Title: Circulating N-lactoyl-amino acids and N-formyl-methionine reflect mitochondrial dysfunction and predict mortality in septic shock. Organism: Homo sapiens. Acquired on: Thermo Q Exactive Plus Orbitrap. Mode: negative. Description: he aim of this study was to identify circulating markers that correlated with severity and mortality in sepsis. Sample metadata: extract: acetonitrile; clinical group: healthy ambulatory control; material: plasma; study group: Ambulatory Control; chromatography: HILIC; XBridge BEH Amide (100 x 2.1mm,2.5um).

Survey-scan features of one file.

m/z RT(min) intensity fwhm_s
226.065 5.14 8.2e4 7
115.040 5.15 6.8e5 10
214.927 5.15 4.3e5 14
311.110 5.15 4.1e5 6
547.169 5.15 4.1e5 13
129.019 5.15 4.0e5 20
275.108 5.15 3.7e5 12
120.057 5.15 3.1e5 13
171.066 5.15 2.8e5 6
134.977 5.15 2.6e5 7
220.942 5.15 2.4e5 15
183.061 5.15 2.3e5 12
266.140 5.15 2.1e5 6
335.129 5.15 1.6e5 8
107.042 5.15 1.4e5 12
216.922 5.15 1.3e5 13
114.992 5.15 1.2e5 8
222.940 5.15 1.1e5 9
546.172 5.15 1.1e5 7
159.030 5.15 1.1e5 13
223.161 5.15 1.1e5 14
193.035 5.15 9.1e4 12
126.031 5.15 8.9e4 11
221.071 5.15 8.5e4 9
97.030 5.17 7.7e5 12
104.035 5.17 7.1e5 13
76.040 5.17 6.8e5 12
244.094 5.17 6.5e5 13
567.317 5.17 5.2e5 6
321.113 5.17 4.6e5 9
408.687 5.17 4.5e5 6
102.046 5.17 4.4e5 12
112.017 5.17 4.4e5 10
318.655 5.17 4.3e5 5
135.024 5.17 4.1e5 4
159.077 5.17 3.9e5 7
107.035 5.17 3.8e5 12
364.137 5.17 3.4e5 7
117.033 5.17 3.2e5 9
135.048 5.17 2.8e5 13
